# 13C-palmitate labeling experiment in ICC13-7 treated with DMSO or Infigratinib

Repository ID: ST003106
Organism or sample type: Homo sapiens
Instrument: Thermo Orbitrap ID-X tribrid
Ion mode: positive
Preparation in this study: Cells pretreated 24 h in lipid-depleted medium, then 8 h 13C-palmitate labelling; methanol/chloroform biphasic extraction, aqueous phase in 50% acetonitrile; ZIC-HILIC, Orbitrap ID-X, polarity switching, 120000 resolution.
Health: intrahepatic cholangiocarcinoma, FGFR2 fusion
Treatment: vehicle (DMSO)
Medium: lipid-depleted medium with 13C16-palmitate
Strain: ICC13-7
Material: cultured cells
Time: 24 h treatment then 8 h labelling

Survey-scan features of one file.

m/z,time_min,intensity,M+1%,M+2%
402.321,13.31,1.2e3,-,-
431.073,13.39,4.0e5,12,1
420.163,13.39,3.7e4,13,19
404.178,13.39,2.4e4,17,-
425.071,13.39,1.0e4,-,-
417.733,13.39,3.4e3,-,-
425.184,13.39,3.0e3,-,-
427.068,13.39,2.9e3,-,-
410.130,13.39,2.6e3,-,-
416.097,13.39,2.3e3,-,-
438.130,13.47,2.5e4,-,-
308.064,13.47,7.6e3,-,-
428.285,13.47,2.3e3,-,-
351.147,13.47,2.2e3,-,-
424.209,13.47,1.7e3,-,-
405.009,13.54,1.8e5,13,-
422.036,13.54,6.2e4,-,-
426.991,13.54,2.2e4,-,-
437.224,13.54,4.1e3,-,-
403.095,13.62,4.7e4,7,-
423.085,13.62,2.1e4,-,-
427.099,13.62,1.5e4,-,-
402.099,13.62,1.3e4,-,-
414.161,13.62,8.3e3,-,-
430.069,13.62,7.6e3,-,-
402.103,13.62,6.4e3,33,52
417.078,13.62,4.5e3,-,-
415.123,13.62,4.4e3,-,-
416.117,13.62,3.6e3,-,-
437.005,13.62,3.1e3,-,-
399.081,13.62,2.1e3,-,-
423.079,13.70,5.1e6,8,1
417.091,13.70,3.2e5,11,2
405.068,13.70,1.0e5,-,-
424.076,13.70,8.7e4,-,-
406.104,13.70,6.9e4,9,-
400.148,13.70,5.3e4,11,16
406.039,13.70,4.7e4,8,-
433.056,13.70,4.3e4,-,-
401.061,13.70,3.6e4,-,-
439.073,13.70,3.2e4,-,-
431.065,13.70,2.6e4,-,-
415.046,13.70,2.1e4,17,-
420.120,13.70,2.1e4,-,-
424.115,13.70,2.0e4,-,-
413.054,13.70,1.4e4,-,-
437.065,13.70,1.3e4,-,-
429.091,13.70,8.0e3,-,-
400.084,13.70,7.2e3,-,-
433.065,13.70,7.0e3,-,-
409.088,13.70,6.8e3,-,-
427.045,13.70,6.8e3,-,-
415.976,13.70,6.3e3,-,-
428.163,13.70,6.0e3,-,-
438.001,13.70,5.7e3,-,-
412.005,13.70,5.3e3,-,-
407.173,13.70,4.4e3,-,-
425.005,13.70,3.9e3,-,-
212.043,13.70,3.7e3,-,-
412.058,13.70,3.6e3,-,-
430.085,13.70,3.6e3,-,-
407.104,13.70,3.0e3,-,-
414.089,13.70,2.7e3,-,-
428.183,13.70,2.5e3,-,-
430.053,13.77,4.5e4,-,-
400.092,13.77,2.9e4,-,-
405.022,13.77,1.5e4,-,-
436.070,13.77,1.3e4,-,-
422.123,13.77,1.1e4,-,-
412.043,13.77,8.9e3,-,-
407.017,13.77,8.4e3,-,-
414.025,13.77,7.6e3,-,-
414.076,13.77,6.9e3,-,-
400.142,13.77,5.5e3,-,-
438.110,13.77,3.9e3,-,-
428.021,13.77,3.9e3,-,-
429.157,13.77,3.6e3,-,-
423.032,13.77,3.4e3,-,-
421.106,13.77,3.3e3,-,-
435.109,13.77,3.1e3,-,-
415.074,13.77,2.2e3,-,-
434.077,13.77,2.0e3,-,-
413.165,13.85,9.7e4,-,-
402.084,13.85,4.4e4,-,-
424.055,13.85,2.1e4,-,-
403.014,13.85,1.3e4,-,-
421.150,13.85,1.2e4,-,-
423.059,13.85,1.1e4,-,-
418.155,13.85,9.9e3,-,-
432.170,13.85,8.6e3,-,-
430.154,13.85,8.0e3,-,-
416.130,13.85,5.6e3,-,-
428.150,13.85,5.3e3,-,-
424.145,13.85,5.1e3,-,-
423.166,13.85,4.9e3,-,-
428.110,13.85,4.0e3,-,-
423.110,13.85,4.0e3,-,-
433.085,13.85,2.5e3,-,-
408.077,13.85,2.5e3,-,-
400.154,13.85,2.4e3,-,-
411.147,13.85,2.4e3,-,-
414.187,13.85,2.1e3,-,-
429.017,13.85,1.8e3,-,-
424.138,13.94,8.1e4,25,25
439.047,13.94,2.9e4,-,-
429.011,13.94,5.6e3,-,-
425.184,13.94,4.4e3,-,-
423.157,13.94,3.8e3,-,-
409.987,13.94,2.7e3,-,-
406.986,13.94,2.1e3,-,-
400.639,14.02,3.5e4,54,-
401.643,14.02,2.1e4,54,-
404.189,14.02,8.3e3,-,-
412.084,14.02,7.0e3,-,-
415.161,14.02,4.4e3,-,-
428.015,14.02,2.3e3,-,-
432.949,14.02,1.5e3,-,-
420.332,14.02,1.1e3,-,-
432.013,14.10,1.5e4,16,10
400.137,14.10,6.6e3,-,-
435.022,14.10,3.4e3,-,-
401.637,14.10,3.2e3,-,-
403.205,14.10,2.0e3,-,-
417.162,14.10,1.7e3,-,-
431.017,14.18,6.9e3,-,-
428.086,14.18,4.5e3,-,-
402.950,14.18,2.0e3,-,-
437.717,14.18,1.4e3,-,-
376.147,14.18,1.2e3,-,-
437.080,14.26,1.2e4,-,-
404.112,14.26,6.8e3,-,-
404.026,14.26,6.2e3,-,-
412.138,14.26,4.6e3,-,-
439.086,14.26,4.5e3,-,-
424.130,14.26,4.0e3,-,-
410.123,14.26,3.4e3,-,-
439.676,14.26,3.1e3,-,-
428.183,14.26,2.9e3,-,-
406.119,14.26,2.1e3,-,-
408.253,14.26,1.8e3,-,-
409.214,14.26,1.8e3,-,-
415.971,14.34,1.4e3,-,-
424.209,14.34,1.2e3,-,-
405.016,14.42,1.4e4,-,-
405.010,14.50,2.9e6,12,2
422.036,14.50,3.6e5,13,2
426.991,14.50,5.1e4,12,-
406.007,14.50,1.4e4,-,-
431.006,14.50,1.2e4,-,-
406.019,14.50,9.8e3,-,-
438.118,14.50,8.0e3,-,-
434.064,14.50,5.6e3,-,-
437.753,14.50,4.5e3,-,-
422.648,14.50,3.2e3,-,-
423.033,14.50,2.7e3,-,-
307.033,14.50,2.6e3,-,-
431.246,14.50,2.1e3,-,-
274.972,14.50,2.0e3,-,-
403.982,14.50,1.4e3,-,-
292.982,14.50,1.3e3,-,-
434.026,14.50,1.2e3,-,-
405.162,14.58,3.4e4,14,-
409.186,14.58,5.0e3,-,-
436.059,14.58,3.1e3,-,-
426.998,14.58,1.6e3,-,-
402.321,14.58,1.5e3,-,-
436.920,14.58,1.1e3,-,-
428.098,14.66,5.7e4,-,-
